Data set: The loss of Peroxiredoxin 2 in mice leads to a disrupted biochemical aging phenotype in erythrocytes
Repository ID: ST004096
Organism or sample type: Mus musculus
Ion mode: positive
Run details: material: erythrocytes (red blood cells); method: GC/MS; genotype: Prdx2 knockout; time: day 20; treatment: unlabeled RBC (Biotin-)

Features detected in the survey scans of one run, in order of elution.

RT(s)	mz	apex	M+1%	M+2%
506	209.2	9.3e4	-	-
506	96.0	7.0e4	-	-
507	206.6	1.5e5	-	-
507	148.0	8.4e4	-	-
507	133.0	1.0e5	-	-
508	74.2	1.1e5	-	-
509	260.3	8.1e4	-	-
510	96.1	7.0e4	-	-
510	146.0	6.6e4	-	-
510	69.0	1.0e5	-	-
511	214.3	1.3e5	-	-
511	206.7	2.1e5	-	-
511	299.2	2.1e5	23	16
511	115.1	1.3e5	-	-
511	100.1	8.2e4	-	-
512	72.4	1.2e5	-	-
512	148.2	1.2e5	-	-
513	281.2	1.1e5	-	-
513	191.1	7.4e4	-	-
514	84.1	1.1e5	-	-
514	58.2	9.5e4	-	-
514	146.1	7.2e4	-	-
515	74.2	9.1e4	-	-
518	133.2	7.9e4	-	-
520	369.3	2.8e5	19	-
520	299.2	2.0e5	26	23
520	133.1	1.1e5	16	-
520	210.1	6.5e4	-	-
520	211.1	1.7e5	-	-
520	146.4	1.3e5	-	-
520	148.2	1.3e5	-	-
520	217.2	1.2e5	-	-
520	371.1	9.5e4	-	-
520	225.1	8.4e4	-	-
520	218.2	6.6e4	-	-
520	190.9	9.1e4	-	-
520	72.0	1.1e5	-	-
520	69.0	8.9e4	-	-
520	131.2	6.4e4	-	-
521	209.1	1.0e5	-	-
522	190.4	7.1e4	-	-
522	210.5	1.1e5	-	-
522	96.1	8.1e4	-	-
522	187.8	7.9e4	-	-
523	72.4	1.5e5	-	-
523	74.7	1.0e5	-	-
525	74.1	1.3e5	-	-
525	355.2	7.7e4	17	-
525	267.1	6.7e4	-	-
527	191.1	1.0e5	-	-
527	145.3	6.8e4	-	-
527	102.1	2.2e5	-	-
527	141.3	2.1e5	-	-
527	69.1	1.9e5	-	-
527	140.1	1.6e5	-	-
527	115.1	1.4e5	-	-
527	217.2	1.2e5	-	-
527	348.2	1.1e5	-	-
527	204.2	1.1e5	-	-
527	117.2	8.3e4	-	-
527	243.3	7.9e4	-	-
528	74.1	3.1e5	-	-
528	140.9	1.8e5	-	-
528	144.2	1.6e5	-	-
528	216.2	1.4e5	-	-
528	59.2	1.0e5	-	-
528	162.2	9.4e4	-	-
528	146.1	9.2e4	-	-
528	103.0	8.7e4	-	-
528	130.2	8.0e4	-	-
528	206.5	1.9e5	-	-
529	244.4	1.0e5	-	-
529	206.1	9.7e4	-	-
529	84.0	2.8e5	14	17
529	148.1	2.4e5	-	-
529	348.2	2.2e5	-	-
529	218.2	2.0e5	-	-
529	132.1	1.4e5	-	-
529	258.0	9.6e4	-	-
529	157.2	9.2e4	-	-
529	140.2	6.6e4	-	-
529	129.1	2.8e5	-	-
529	127.1	2.4e5	-	-
529	56.1	2.1e5	-	-
529	133.1	1.9e5	-	-
529	100.0	1.8e5	-	-
529	59.1	1.2e5	-	-
529	131.1	1.2e5	-	-
529	145.7	1.2e5	-	-
529	204.2	9.3e4	-	-
529	130.0	8.6e4	-	-
529	243.8	8.0e4	-	-
529	232.2	7.9e4	-	-
529	219.3	7.9e4	-	-
529	158.0	7.6e4	-	-
529	114.1	7.0e4	-	-
529	117.0	6.7e4	-	-
530	221.2	1.4e5	-	-
530	55.2	8.5e4	-	-
530	205.2	6.8e4	-	-
531	191.1	8.4e4	-	-
531	241.2	1.2e5	27	-
532	257.2	1.2e5	23	-
532	190.3	7.2e4	-	-
532	188.1	2.4e5	-	-
532	216.1	1.1e5	-	-
532	217.3	7.0e4	-	-
532	204.2	6.9e4	-	-
532	189.2	6.8e4	-	-
533	77.3	7.7e4	-	-
533	192.1	8.8e4	-	-
534	218.2	8.4e4	-	-
534	281.2	1.9e5	-	-
534	355.2	1.9e5	38	-
534	221.2	1.7e5	15	21
534	146.5	1.5e5	-	-
534	356.2	9.2e4	-	-
534	282.1	6.4e4	-	-
535	357.2	7.1e4	-	-
535	280.8	6.7e4	-	-
536	208.1	1.4e5	-	-
536	206.6	1.5e5	-	-
536	69.0	6.9e4	-	-
537	191.2	6.8e4	-	-
537	96.1	8.9e4	-	-
537	299.2	7.1e4	-	-
538	74.0	8.7e4	-	-
539	205.9	6.7e4	-	-
540	133.0	9.8e4	-	-
540	281.2	9.1e4	-	-
541	69.1	9.7e4	-	-
542	72.4	1.6e5	-	-
542	146.6	1.1e5	-	-
542	191.0	6.6e4	-	-
543	209.1	8.5e4	-	-
545	299.2	1.8e5	23	15
545	72.4	1.9e5	-	-
545	193.0	8.3e4	-	-
545	206.4	1.9e5	-	-
547	68.9	6.4e4	-	-
547	190.9	8.6e4	-	-
548	76.0	6.6e4	-	-
548	206.1	8.4e4	-	-
548	149.2	6.8e4	-	-
549	116.1	1.8e5	-	-
549	132.0	8.0e4	-	-
549	69.1	7.8e4	-	-
549	132.3	1.6e5	-	-
549	231.3	9.7e4	-	-
549	74.1	9.7e4	-	-
549	141.2	6.7e4	-	-
550	146.7	1.1e5	-	-
550	96.2	6.6e4	-	-
552	209.2	8.9e4	-	-
552	59.3	9.0e4	-	-
552	118.9	7.4e4	-	-
553	191.1	8.9e4	-	-
553	96.0	7.0e4	-	-
554	76.0	7.0e4	-	-
554	103.1	2.0e5	-	-
554	306.2	1.8e5	-	-
554	205.2	1.5e5	-	-
554	217.0	1.4e5	-	-
554	307.2	9.7e4	35	-
554	148.1	9.2e4	-	-
554	133.0	8.8e4	-	-
554	234.1	8.1e4	-	-
554	218.2	7.3e4	-	-
554	117.0	7.1e4	-	-
554	129.2	6.6e4	-	-
554	102.9	1.7e5	-	-
554	74.2	1.3e5	-	-
554	149.2	1.0e5	-	-
554	96.3	8.0e4	-	-
554	206.2	7.7e4	-	-
554	204.2	7.4e4	-	-
554	133.2	7.4e4	-	-
554	203.3	7.1e4	-	-
555	146.6	1.1e5	-	-
555	191.0	7.6e4	-	-
557	95.9	8.8e4	-	-
557	90.2	2.9e5	-	-
557	57.1	2.5e5	-	-
557	65.0	2.5e5	-	-
557	55.1	1.9e5	-	-
557	77.9	1.7e5	-	-
557	71.2	1.6e5	-	-
557	89.7	1.6e5	-	-
557	104.0	1.5e5	-	-
557	134.2	1.2e5	-	-
557	79.2	1.2e5	-	-
557	103.1	1.1e5	-	-
557	85.1	8.0e4	-	-
557	56.0	7.9e4	-	-
557	118.7	7.7e4	-	-
557	117.2	7.3e4	-	-
558	105.1	2.6e5	-	-
558	77.0	2.3e5	-	-
558	78.3	1.3e5	-	-
558	89.2	1.3e5	-	-
